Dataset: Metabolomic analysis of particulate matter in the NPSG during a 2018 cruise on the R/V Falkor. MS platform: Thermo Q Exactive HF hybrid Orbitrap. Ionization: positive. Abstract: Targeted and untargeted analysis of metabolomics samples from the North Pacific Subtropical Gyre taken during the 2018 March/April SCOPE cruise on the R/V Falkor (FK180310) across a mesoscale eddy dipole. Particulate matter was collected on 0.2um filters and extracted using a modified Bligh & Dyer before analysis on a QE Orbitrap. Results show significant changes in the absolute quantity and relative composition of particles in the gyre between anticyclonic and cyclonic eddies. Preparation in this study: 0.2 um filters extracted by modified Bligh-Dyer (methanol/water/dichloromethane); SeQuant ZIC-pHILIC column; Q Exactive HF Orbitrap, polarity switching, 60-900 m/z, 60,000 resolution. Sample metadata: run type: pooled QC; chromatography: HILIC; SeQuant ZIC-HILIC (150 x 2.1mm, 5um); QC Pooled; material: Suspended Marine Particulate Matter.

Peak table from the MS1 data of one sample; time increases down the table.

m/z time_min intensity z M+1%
67.055 0.06 6.9e4 - -
68.050 0.11 3.2e5 - -
93.022 0.11 2.8e5 - -
145.097 0.13 3.7e5 - -
144.139 0.13 3.3e5 - -
86.097 0.13 2.9e5 - -
109.076 0.13 1.9e5 - -
144.102 0.13 1.1e5 - -
228.196 0.14 3.8e5 - -
390.249 0.14 3.7e5 - -
130.159 0.14 3.7e5 - -
290.884 0.14 3.0e5 - -
226.905 0.14 2.9e5 - -
308.886 0.14 2.5e5 - -
150.113 0.14 2.5e5 - -
80.949 0.14 2.3e5 - -
250.892 0.14 2.2e5 - -
334.866 0.14 2.1e5 - -
382.130 0.14 1.7e5 - -
298.923 0.14 1.5e5 - -
228.902 0.14 1.4e5 - -
73.040 0.14 1.1e5 - -
346.223 0.16 4.0e5 - -
348.238 0.16 3.3e5 - -
332.207 0.16 3.0e5 - -
102.092 0.16 2.7e5 - -
162.929 0.16 2.6e5 - -
383.400 0.16 2.5e5 - -
392.265 0.16 2.5e5 - -
308.207 0.16 2.3e5 - -
420.260 0.16 2.2e5 - -
406.244 0.16 2.1e5 - -
404.265 0.16 2.0e5 - -
384.979 0.16 1.6e5 - -
332.244 0.16 1.5e5 - -
350.254 0.16 1.5e5 - -
362.254 0.16 1.4e5 - -
227.447 0.16 1.1e5 - -
118.123 0.16 1.0e5 - -
359.966 0.16 1.0e5 - -
172.097 0.16 9.1e4 - -
90.092 0.17 2.2e5 - -
292.212 0.17 1.9e5 - -
270.885 0.17 1.2e5 - -
82.946 0.17 1.1e5 - -
153.102 0.17 8.4e4 - -
366.249 0.19 1.7e5 - -
73.533 0.19 1.0e5 - -
284.197 0.19 6.0e4 - -
228.934 0.20 2.1e5 - -
264.181 0.20 6.7e4 - -
203.956 0.22 1.8e5 - -
530.815 0.22 1.7e5 - -
424.851 0.22 1.6e5 - -
388.233 0.22 1.1e5 - -
136.950 0.22 1.0e5 - -
136.076 0.23 2.6e5 - -
106.972 0.23 1.6e5 - -
278.197 0.25 1.0e5 - -
476.286 0.25 7.4e4 - -
422.239 0.25 5.8e4 - -
316.212 0.26 2.5e5 - -
304.212 0.26 1.7e5 - -
122.970 0.26 1.4e5 - -
369.189 0.26 1.3e5 - -
354.099 0.28 7.4e4 - -
121.065 0.28 7.3e4 - -
174.113 0.28 6.4e4 - -
418.280 0.28 6.3e4 - -
381.231 0.28 6.1e4 - -
294.952 0.29 2.1e5 - -
161.999 0.31 2.0e5 - -
300.217 0.31 6.4e4 - -
367.094 0.32 3.3e5 - -
136.112 0.32 1.6e5 - -
121.973 0.32 1.5e5 - -
295.152 0.32 1.1e5 - -
358.223 0.32 9.3e4 - -
182.165 0.32 9.2e4 - -
410.239 0.32 8.2e4 - -
344.243 0.32 7.0e4 - -
337.205 0.32 6.2e4 - -
309.168 0.32 5.4e4 - -
97.040 0.34 7.8e4 - -
367.173 0.34 6.9e4 - -
328.212 0.34 5.6e4 - -
149.117 0.35 7.7e4 - -
105.043 0.37 3.1e5 - -
335.979 0.37 1.0e5 - -
334.945 0.37 9.3e4 - -
101.080 0.37 7.5e4 - -
138.055 0.37 6.5e4 - -
151.076 0.38 7.1e4 - -
73.066 0.40 1.5e5 - -
126.092 0.40 5.9e4 - -
476.286 0.41 6.1e4 - -
244.191 0.41 5.6e4 - -
150.092 0.43 1.7e5 - -
432.296 0.43 7.4e4 - -
309.131 0.43 6.6e4 - -
97.040 0.43 5.7e4 - -
376.270 0.43 5.3e4 - -
203.184 0.43 5.2e4 - -
315.180 0.43 4.9e4 - -
135.102 0.44 2.5e5 - -
191.029 0.44 7.9e4 - -
387.200 0.44 7.8e4 - -
147.984 0.44 6.8e4 - -
253.105 0.46 1.7e5 - -
267.121 0.46 1.5e5 - -
399.200 0.46 8.5e4 - -
383.205 0.46 7.5e4 - -
337.206 0.46 6.5e4 - -
418.280 0.46 5.4e4 - -
147.092 0.48 5.9e4 - -
335.226 0.51 5.5e4 - -
112.084 0.51 4.6e4 - -
478.302 0.52 8.2e4 - -
73.533 0.52 6.6e4 - -
111.040 0.52 5.6e4 - -
167.118 0.52 5.1e4 - -
357.152 0.52 4.8e4 - -
434.239 0.54 7.1e4 - -
450.307 0.54 6.9e4 - -
368.228 0.54 6.4e4 - -
448.255 0.54 6.2e4 - -
284.150 0.58 6.5e4 - -
153.102 0.60 8.8e4 - -
149.117 0.60 6.0e4 - -
147.117 0.61 6.4e4 - -
357.190 0.61 6.3e4 - -
140.144 0.63 6.2e4 - -
318.028 0.63 5.5e4 - -
159.117 0.63 5.4e4 - -
142.123 0.64 5.5e4 - -
153.128 0.64 4.5e4 - -
199.133 0.66 6.7e4 - -
314.196 0.66 6.2e4 - -
280.264 0.66 5.8e4 - -
246.134 0.66 5.3e4 - -
172.116 0.66 5.0e4 - -
163.076 0.66 5.0e4 - -
215.164 0.67 5.6e4 - -
245.139 0.67 5.1e4 - -
264.181 0.69 5.6e4 - -
329.196 0.70 6.0e4 - -
381.189 0.70 5.8e4 - -
276.217 0.70 5.8e4 - -
225.149 0.72 6.2e4 - -
385.221 0.72 5.8e4 - -
175.112 0.73 5.6e4 - -
105.045 0.75 6.8e4 - -
409.263 0.75 6.5e4 - -
293.909 0.75 5.3e4 - -
376.197 0.76 7.2e4 - -
240.123 0.76 6.2e4 - -
239.089 0.76 5.7e4 - -
427.231 0.76 5.6e4 - -
207.102 0.76 5.4e4 - -
151.012 0.76 5.0e4 - -
290.269 0.78 5.7e4 - -
293.136 0.78 5.5e4 - -
295.190 0.78 5.1e4 - -
247.167 0.84 7.2e4 - -
230.175 0.84 5.0e4 - -
98.069 0.87 6.6e4 - -
89.072 0.88 2.2e5 - -
99.092 0.88 2.0e5 - -
113.071 0.88 1.4e5 - -
203.184 0.88 4.8e4 - -
411.990 0.90 5.2e4 - -
476.286 0.91 5.8e4 - -
147.092 0.91 5.4e4 - -
175.112 0.93 6.6e4 - -
222.149 0.93 6.5e4 - -
256.155 0.93 6.4e4 - -
213.099 0.93 6.3e4 - -
140.144 0.93 5.8e4 - -
183.113 0.93 5.8e4 - -
112.084 0.93 5.3e4 - -
365.237 0.95 1.1e5 - -
185.154 0.99 5.1e4 - -
418.280 1.02 6.4e4 - -
284.149 1.02 5.6e4 - -
276.217 1.02 5.1e4 - -
270.171 1.02 4.8e4 - -
446.275 1.04 6.5e4 - -
273.134 1.04 6.4e4 - -
367.173 1.04 5.8e4 - -
357.190 1.04 5.5e4 - -
215.164 1.04 5.3e4 - -
171.186 1.04 5.0e4 - -
215.092 1.05 5.5e4 - -
318.028 1.05 5.4e4 - -
199.133 1.07 7.0e4 - -
128.071 1.07 6.1e4 - -
409.263 1.07 5.4e4 - -
292.139 1.07 5.3e4 - -
335.190 1.08 6.0e4 - -
216.160 1.08 4.9e4 - -
